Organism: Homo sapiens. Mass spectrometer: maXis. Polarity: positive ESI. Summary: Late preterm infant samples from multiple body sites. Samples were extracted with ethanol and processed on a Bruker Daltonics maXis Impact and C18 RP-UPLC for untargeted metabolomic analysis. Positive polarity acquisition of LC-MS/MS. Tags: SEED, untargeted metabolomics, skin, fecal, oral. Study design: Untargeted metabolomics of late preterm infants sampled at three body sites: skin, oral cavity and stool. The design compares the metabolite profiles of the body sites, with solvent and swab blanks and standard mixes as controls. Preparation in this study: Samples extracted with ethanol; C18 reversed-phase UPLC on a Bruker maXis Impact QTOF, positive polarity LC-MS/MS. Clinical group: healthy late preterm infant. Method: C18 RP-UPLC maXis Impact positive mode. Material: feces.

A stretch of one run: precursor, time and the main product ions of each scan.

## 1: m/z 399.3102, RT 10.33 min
105.0325 2
115.9651 2
117.9612 2
172.1721 7
175.1153 2
200.2032 3
256.2621 2
396.4245 39
397.3030 2
397.3532 5
397.4261 19
399.3106 100

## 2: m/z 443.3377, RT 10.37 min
179.0682 2
259.0346 5
315.0989 4
333.1134 4
389.1709 9
441.3157 4
443.3367 100

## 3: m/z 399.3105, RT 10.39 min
105.0319 3
115.9632 5
144.1394 5
163.0779 2
396.4227 34
397.2932 3
397.3524 3
397.4273 15
399.3099 100

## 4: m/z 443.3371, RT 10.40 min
177.0308 2
179.0693 4
259.0380 7
277.0477 2
315.1019 7
333.1097 3
343.1663 2
389.1700 8
441.3205 5
443.3372 100

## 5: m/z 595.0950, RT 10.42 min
79.0639 14
81.0303 18
87.0432 38
99.0800 25
108.0853 100
115.0745 48
117.0906 85
137.1069 40
157.1243 58
166.1295 37
175.1338 87
176.1370 14
233.1761 45
291.2198 14
311.1851 12
313.2012 22
371.2444 14
389.2524 33
390.2561 11
429.2884 15
445.2834 16
447.2977 58
448.2990 18
487.3266 13
503.3244 12
505.3395 48
563.3751 33
564.3785 15

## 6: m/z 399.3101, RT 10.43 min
81.0690 3
105.0347 3
107.0469 3
147.1183 6
396.4244 13
397.2873 4
397.3512 29
397.4224 10
399.3107 100

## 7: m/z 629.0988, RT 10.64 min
115.0727 4
117.0909 6
155.0801 8
174.0747 12
175.0705 7
175.1338 5
203.0939 12
204.0938 6
232.1160 12
233.1104 5
249.0630 8
251.0648 4
261.1389 7
307.1084 7
351.2289 4
365.1454 4
371.2412 4
389.2520 6
438.2909 5
447.2956 7
467.3112 4
467.8084 4
481.2337 5
505.3333 10
539.2731 4
563.3813 7
621.4277 6
629.0992 100

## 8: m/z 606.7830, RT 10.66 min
59.0482 7
79.0636 8
87.0434 59
97.0648 8
99.0797 47
108.0842 24
115.0749 54
117.0908 100
118.0947 7
137.1073 14
157.1231 38
159.1364 8
173.1176 6
175.1350 71
176.1383 5
233.1783 24
291.2188 5

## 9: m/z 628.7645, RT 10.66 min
117.0919 6
155.0794 7
174.0735 9
175.1334 4
203.0953 11
232.1145 11
233.1120 7
247.0493 5
249.0658 8
261.1358 9
262.1353 4
290.1562 3
307.1098 5
365.1442 4
380.2474 4
389.2554 5
409.2716 5
423.1886 4
438.2873 4
447.2960 7
467.3126 4
505.3407 7
506.3361 3
539.2709 4
563.3772 9
597.3149 3
621.4209 6
628.7639 100

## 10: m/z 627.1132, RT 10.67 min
99.0798 5
117.0911 14
155.0791 17
174.0725 18
175.0706 6
175.1328 7
203.0947 14
204.0913 10
232.1147 18
233.1168 7
249.0647 7
261.1383 10
290.1584 7
313.2003 6
389.2507 7
409.2715 6
438.2911 7
447.2952 15
467.3159 9
481.2328 5
505.3377 10
525.3552 5
542.0162 7
563.3770 7
621.4199 14
623.0339 10
624.0356 100
625.0396 15

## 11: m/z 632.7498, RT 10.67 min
154.0567 7
174.0723 19
175.0695 8
203.0947 17
209.0315 10
232.1147 13
247.0471 9
249.0645 16
251.0579 7
261.1348 9
305.0950 9
307.1076 14
365.1454 13
389.2528 9
423.1906 8
447.2968 11
481.2366 9
505.3381 13
539.2751 9
563.3792 10
597.3117 8
621.4215 14
628.7670 7
629.0981 51
629.4298 100
629.7672 69
630.1041 25
630.4422 7

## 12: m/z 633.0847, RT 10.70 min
117.0907 19
155.0793 22
174.0731 38
203.0943 37
209.0336 24
232.1159 25
247.0497 33
249.0653 50
251.0614 22
261.1364 23
305.0941 15
307.1029 33
347.1400 15
365.1463 28
389.2497 19
423.1921 23
447.2948 24
481.2328 25
505.3343 37
539.2728 28
563.3787 25
597.3156 25
621.4174 40
629.0996 16
629.4312 93
629.7666 100
630.1015 47
630.4359 18

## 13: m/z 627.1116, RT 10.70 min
99.0798 8
115.0764 11
117.0901 9
155.0791 22
174.0732 31
175.0717 16
175.1331 9
203.0941 31
204.0919 9
232.1161 25
233.1127 13
249.0657 12
261.1369 23
307.1056 11
380.2477 15
389.2542 17
438.2914 12
447.2942 20
467.3105 8
496.3326 11
505.3358 15
542.0123 8
563.3787 11
597.3082 8
621.4231 14
623.0385 9
624.0367 100
625.0395 14

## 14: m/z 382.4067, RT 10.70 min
88.0753 6
95.0837 5
147.1193 9
149.1363 4
161.1340 8
382.4056 100

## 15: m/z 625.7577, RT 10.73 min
174.0730 4
477.9902 6
540.0077 13
541.0109 7
558.0165 5
622.0309 83
623.0343 100
624.0356 17

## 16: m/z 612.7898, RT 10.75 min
79.0642 13
87.0425 56
99.0796 35
108.0857 100
115.0758 44
117.0908 77
118.0961 11
137.1073 29
157.1047 15
157.1237 71
158.1257 12
166.1297 23
175.1344 53
186.1261 22
195.1516 14
233.1761 39
273.1670 11
291.2198 15
331.2088 15
371.2467 11
389.2530 33
447.2949 36
448.2962 14
505.3377 42
506.3330 10
545.3660 11
563.3820 24
564.3884 12

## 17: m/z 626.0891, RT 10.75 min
232.1149 4
541.0106 9
622.0313 10
623.0347 100
624.0366 20

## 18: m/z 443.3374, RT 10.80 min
177.0332 2
179.0700 6
243.1274 2
259.0338 2
315.0983 4
389.1713 7
441.3224 4
443.3361 100

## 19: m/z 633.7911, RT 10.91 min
81.0282 12
87.0428 45
99.0799 27
101.0955 10
108.0854 100
115.0753 34
117.0910 73
137.1070 34
157.1223 42
166.1294 27
175.1338 84
186.1241 14
195.1498 19
215.1657 11
233.1752 34
291.2204 15
313.1993 13
331.2122 17
371.2446 13
389.2534 28
429.2839 15
447.2948 48
487.3297 11
503.3262 12
505.3363 48
563.3799 37
564.3791 15
621.4223 23

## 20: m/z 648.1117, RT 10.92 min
99.0805 4
117.0910 5
155.0792 5
174.0737 9
175.0728 4
175.1340 3
203.0939 8
232.1144 6
233.1143 3
247.0487 4
249.0638 5
261.1359 7
307.1033 4
337.1069 10
365.1482 5
389.2545 8
409.2653 4
423.1948 3
438.2947 5
447.2977 8
467.3129 5
481.2282 4
505.3387 9
525.3506 3
563.3815 7
597.3157 4
621.4195 9
648.1111 100

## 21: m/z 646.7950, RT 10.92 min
115.0760 31
117.0907 74
155.0795 65
157.1225 32
174.0731 71
175.1348 36
186.1266 31
203.0952 100
232.1148 75
233.1115 33
249.0657 31
261.1367 50
262.1366 31
337.1071 50
371.2440 31
380.2476 39
389.2554 72
409.2720 46
409.7712 34
438.2922 53
438.7937 29
447.2966 97
467.3136 48
496.3352 57
505.3381 66
563.3790 70
597.3167 29
621.4213 82

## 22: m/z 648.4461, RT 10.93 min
117.0897 7
155.0804 3
174.0738 7
175.0728 3
175.1327 4
203.0933 6
204.0934 3
209.0328 4
232.1171 6
233.1138 4
249.0641 5
261.1367 3
331.2116 4
337.1072 11
365.1471 3
380.2497 6
389.2525 8
409.2665 5
438.2913 6
438.7950 3
447.2945 10
467.3105 6
496.3329 4
505.3358 8
563.3795 8
621.4208 10
622.4221 3
648.4456 100

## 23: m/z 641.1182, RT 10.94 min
115.0760 29
117.0907 80
157.1058 32
157.1201 29
174.0736 28
175.1337 57
186.1267 26
232.1154 24
233.1747 35
313.2000 32
331.2113 38
351.2279 29
371.2429 26
380.2495 44
389.2536 82
409.2722 73
409.7708 31
438.2903 71
438.7909 37
447.2939 100
448.2989 25
467.3124 69
467.8128 35
496.3341 58
505.3373 76
525.3542 32
563.3797 62
621.4182 57

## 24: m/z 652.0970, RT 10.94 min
99.0804 6
155.0800 7
174.0729 13
203.0954 12
209.0327 9
232.1157 9
249.0645 10
261.1358 7
305.0905 7
307.1056 11
337.1079 35
338.1104 8
365.1477 7
389.2550 6
423.1924 7
447.2949 8
481.2277 7
505.3372 8
539.2716 7
563.3811 9
597.3169 6
621.4202 7
648.1090 6
648.4450 79
648.7807 100
649.1152 57
649.4507 18
649.7859 7

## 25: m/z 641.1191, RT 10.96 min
117.0910 86
157.1061 32
157.1213 28
174.0742 26
175.1342 74
186.1262 30
215.1470 30
233.1752 40
313.1982 33
331.2137 32
342.2227 26
351.2262 42
371.2430 29
380.2495 52
389.2530 74
409.2701 74
409.7709 30
438.2913 79
438.7919 26
447.2960 100
467.3122 49
467.8119 37
496.3321 52
505.3366 70
525.3560 35
525.8586 27
563.3809 69
621.4235 54

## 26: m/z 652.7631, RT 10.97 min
155.0798 19
174.0726 39
175.0700 23
203.0941 28
204.0938 25
209.0322 23
232.1159 38
233.1138 18
247.0475 20
249.0643 35
261.1363 24
262.1367 16
290.1595 19
305.0910 16
307.1046 24
337.1064 100
338.1089 19
365.1476 31
423.1922 18
447.2958 29
505.3361 24
539.2706 24
563.3818 30
597.3198 22
621.4216 36
649.1136 65
649.4463 37
649.7849 16

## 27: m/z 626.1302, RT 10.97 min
117.0914 5
541.0128 9
622.0312 12
623.0344 100
624.0369 19

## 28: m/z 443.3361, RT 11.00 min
179.0699 8
259.0355 3
287.1075 4
315.1042 4
333.1050 7
389.1663 11
441.3250 5
443.3371 100

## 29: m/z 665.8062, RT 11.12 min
87.0434 27
99.0791 39
115.0747 38
117.0896 54
155.0793 55
174.0725 62
175.1316 31
203.0925 61
204.0877 29
232.1166 95
233.1149 40
313.2053 34
351.2290 38
380.2515 43
389.2523 67
409.2730 47
438.2922 53
438.7929 34
447.2980 81
467.3141 41
467.8118 39
496.3337 52
503.3244 28
505.3385 46
563.3802 100
564.3846 28
621.4225 77
663.4645 63

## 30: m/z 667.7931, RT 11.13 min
99.0791 4
117.0909 8
155.0785 4
174.0742 5
175.0707 5
175.1334 5
203.0944 5
204.0906 5
232.1178 7
261.1365 5
313.2017 5
351.2290 5
365.1499 4
380.2499 7
389.2511 8
409.2688 5
438.2906 10
438.7909 4
447.2955 12
448.2968 4
467.3139 4
496.3340 7
505.3367 7
506.3350 3
525.3543 4
563.3822 10
621.4177 8
667.7939 100

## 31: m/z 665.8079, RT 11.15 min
115.0751 38
117.0912 75
157.1027 39
174.0737 46
175.1335 53
186.1270 33
203.0942 56
232.1156 45
233.1757 45
261.1369 42
313.2021 37
351.2279 37
380.2505 61
389.2546 81
409.2698 73
438.2898 54
438.7945 49
447.2929 100
467.3100 58
467.8126 36
496.3339 55
505.3359 84
525.3551 46
554.3793 39
563.3784 100
621.4226 91
622.4265 42
663.4660 55

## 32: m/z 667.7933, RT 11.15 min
117.0909 7
174.0743 4
175.1338 5
186.1249 3
203.0963 3
232.1143 3
233.1120 2
261.1372 3
290.1563 3
313.1996 3
331.2097 3
351.2256 3
380.2496 5
389.2526 6
409.2698 6
409.7737 4
438.2881 5
438.7899 2
447.2914 9
467.3104 5
496.3318 3
505.3360 9
506.3416 3
525.3518 4
563.3784 8
621.4169 6
622.4296 3
667.7929 100

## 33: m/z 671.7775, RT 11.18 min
99.0802 8
117.0917 7
174.0725 17
175.0698 12
203.0952 15
204.0927 9
209.0322 9
232.1180 15
233.1132 8
247.0517 9
249.0623 10
261.1349 10
305.0911 8
307.1040 13
365.1487 11
423.1903 12
481.2320 11
483.2311 7
505.3369 11
539.2758 11
563.3827 13
597.3127 7
621.4180 17
655.3555 7
667.7958 21
668.1272 100
668.4615 82
668.7980 40

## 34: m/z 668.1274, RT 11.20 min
99.0797 4
117.0910 7
174.0725 8
175.1332 5
203.0939 5
232.1161 5
233.1760 4
249.0633 6
261.1353 5
307.1086 5
313.1979 4
331.2106 5
351.2294 5
371.2426 6
380.2490 8
389.2538 12
409.2696 8
409.7719 6
438.2923 11
447.2941 14
467.3101 6
467.8122 5
496.3341 9
505.3374 12
525.3529 4
563.3791 11
621.4180 13
668.1279 100

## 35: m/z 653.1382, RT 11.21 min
87.0428 19
99.0804 16
108.0861 43
115.0756 22
117.0913 56
118.0965 8
137.1082 25
157.1235 23
166.1282 19
175.1343 46
186.1253 9
195.1479 10
215.1520 8
233.1767 20
291.2200 9
337.1075 100
338.1085 24
371.2391 6
389.2542 23
429.2835 9
447.2945 20
448.2958 7
505.3381 38
506.3407 11
563.3815 21
564.3781 7
621.4228 15
622.4157 7

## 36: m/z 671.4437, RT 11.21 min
99.0804 6
117.0916 5
155.0794 5
174.0723 12
203.0949 12
209.0328 7
232.1153 10
247.0508 8
249.0640 9
261.1372 10
307.1056 6
365.1471 7
423.1891 7
425.1865 5
447.2965 7
481.2325 6
505.3351 8
539.2740 8
563.3785 10
597.3119 5
621.4188 10
655.3660 5
667.4584 6
667.7946 87
668.1281 100
668.4621 67
668.7947 25
669.1351 7

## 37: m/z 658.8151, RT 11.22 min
117.0910 61
157.1045 25
157.1235 45
175.1341 61
186.1253 45
233.1758 37
313.2036 26
331.2117 26
351.2307 28
371.2435 29
380.2486 65
380.7525 36
389.2544 70
409.2699 86
409.7726 44
438.2910 100
438.7944 49
447.2954 89
448.3006 25
467.3122 68
467.8108 36
496.3315 39
496.8316 33
505.3356 62
525.3517 26
554.3732 30
563.3788 44
621.4206 34

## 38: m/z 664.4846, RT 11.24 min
117.0908 65
155.0798 29
157.1230 27
175.1332 56
186.1258 36
203.0926 46
232.1155 43
233.1758 42
313.1992 31
331.2126 27
351.2314 38
380.2490 48
380.7498 28
389.2523 64
409.2690 59
409.7719 34
438.2938 72
447.2966 100
467.3109 53
467.8139 42
496.3334 51
496.8318 39
505.3356 76
525.3517 50
563.3770 73
564.3843 32
621.4200 63
622.4214 27

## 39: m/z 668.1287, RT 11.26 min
117.0914 8
157.1045 6
174.0731 6
175.1341 5
186.1258 7
203.0936 5
232.1157 4
233.1131 4
313.2011 4
351.2255 4
380.2502 8
389.2543 9
409.2686 10
409.7714 5
438.2923 11
438.7924 5
447.2955 13
467.3130 9
467.8138 4
496.3340 7
496.8363 4
505.3379 11
525.3553 5
554.3732 4
563.3783 10
621.4227 14
655.3553 4
668.1271 100

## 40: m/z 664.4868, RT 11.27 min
117.0911 71
157.1048 27
175.1337 64
186.1251 34
203.0945 30
232.1162 41
233.1777 38
261.1369 31
313.2000 25
331.2114 25
351.2319 35
380.2499 49
389.2527 68
409.2703 62
409.7737 37
438.2927 67
438.7924 36
447.2952 100
467.3126 67
467.8114 29
496.3333 70
496.8364 25
505.3374 72
506.3400 27
525.3539 40
554.3740 27
563.3789 65
621.4195 69

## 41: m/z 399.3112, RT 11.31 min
109.1007 2
115.9644 5
116.9732 3
133.9753 3
147.1171 5
191.1459 4
248.0709 5
250.0663 3
264.1021 5
271.1112 6
324.6503 6
344.6653 3
347.9927 3
352.6813 19
353.1817 11
353.6765 4
399.3099 100

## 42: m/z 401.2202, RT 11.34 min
115.9655 5
116.9711 4
163.0768 8
208.0397 5
248.0727 5
264.1050 6
266.1026 5
352.6792 14
353.1847 9
353.6778 7
354.1825 6
399.3097 100

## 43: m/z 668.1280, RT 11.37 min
99.0799 4
117.0912 10
157.1034 4
157.1234 6
175.1342 7
186.1257 5
203.0953 5
232.1148 6
233.1139 4
233.1762 6
342.2207 4
371.2429 6
380.2485 7
389.2539 9
409.2719 9
409.7745 5
438.2904 9
438.7935 4
447.2964 14
467.3111 10
467.8174 5
496.3302 7
505.3375 16
506.3432 4
525.3566 4
563.3774 10
621.4207 11
668.1293 100

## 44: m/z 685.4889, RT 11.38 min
99.0813 30
117.0919 100
155.0771 32
157.1060 41
174.0721 52
175.0701 30
175.1354 73
186.1258 37
203.0918 47
215.1458 31
232.1172 64
261.1382 54
262.1368 32
290.1576 30
313.2005 43
351.2304 35
380.2493 41
389.2532 53
409.2720 48
438.2923 72
445.2763 34
447.2923 87
467.3091 36
496.3289 47
505.3340 51
563.3690 49
621.4233 70
679.4553 61

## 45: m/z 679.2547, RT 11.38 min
117.0912 9
157.1054 5
175.1340 4
186.1249 4
233.1753 5
337.1068 49
338.1087 7
365.1380 100
366.1419 17
389.2526 6
409.2690 8
437.2832 4
438.2892 8
447.2958 6
467.3091 6
496.3338 6
505.3402 7
563.3780 4
621.4231 6
676.7911 10
677.1249 9
677.4545 8

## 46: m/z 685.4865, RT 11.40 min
117.0901 100
157.1247 42
174.0752 57
175.1319 54
186.1273 41
203.0932 37
232.1147 34
233.1786 35
331.2122 30
380.2497 82
389.2510 60
409.2717 61
409.7700 32
438.2911 72
438.7885 39
447.2947 87
467.3100 68
467.8186 29
496.3354 56
505.3350 80
506.3424 33
525.3592 44
525.8553 32
554.3654 34
563.3782 90
564.3836 28
621.4208 68
679.4634 84

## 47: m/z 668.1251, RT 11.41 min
99.0807 8
108.0852 5
115.0744 5
117.0908 14
174.0694 6
175.0713 5
175.1317 7
186.1261 5
203.0934 5
233.1751 5
249.0652 6
262.1375 5
331.2080 6
380.2482 10
389.2554 12
409.2702 10
409.7712 6
438.2931 13
447.2953 15
448.2982 5
467.3096 11
467.8139 8
496.3345 11
505.3394 14
525.3564 6
563.3811 12
621.4220 16
668.1280 100

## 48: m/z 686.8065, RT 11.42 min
117.0906 8
155.0796 3
174.0730 3
175.1353 4
186.1261 3
203.0948 5
261.1365 4
290.1596 3
313.1980 5
351.2285 3
371.2454 3
380.2487 5
389.2547 11
409.2704 9
409.7720 3
438.2912 6
438.7947 4
447.2948 10
467.3132 5
496.3304 3
505.3358 8
525.3504 4
563.3804 8
621.4168 8
622.4244 3
679.4642 11
680.4633 4
686.8052 100

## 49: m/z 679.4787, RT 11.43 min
117.0910 20
157.1227 9
175.1342 20
233.1776 12
337.1063 49
338.1095 13
351.2256 12
365.1385 100
366.1409 26
380.2490 12
389.2531 17
409.2690 15
409.7693 9
429.2899 10
438.2896 16
438.7930 9
447.2936 25
467.3123 18
467.8100 13
496.3350 14
505.3375 16
525.3580 10
554.3769 12
563.3803 14
621.4176 16
676.7919 8
677.1235 11
677.4518 12

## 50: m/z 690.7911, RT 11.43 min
155.0788 6
174.0731 5
175.0687 6
209.0333 4
232.1156 8
249.0672 8
261.1366 6
307.1078 8
365.1490 6
423.1940 6
447.3008 6
505.3359 5
539.2739 6
563.3790 5
597.3199 6
621.4174 9
655.3552 5
679.4630 8
680.4675 4
686.8047 10
687.1413 100
687.4756 91
687.8140 56
688.1426 20
688.4901 5

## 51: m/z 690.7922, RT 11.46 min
155.0805 6
174.0733 10
203.0951 9
232.1164 8
247.0475 5
249.0627 7
261.1358 7
289.0987 5
290.1587 4
305.0896 5
307.1074 6
365.1473 5
423.1902 6
481.2360 5
505.3369 5
539.2741 5
563.3832 7
597.3162 8
621.4177 4
655.3617 7
657.3503 4
679.4670 10
686.8057 10
687.1404 92
687.4752 100
687.8098 65
688.1439 24
688.4769 5
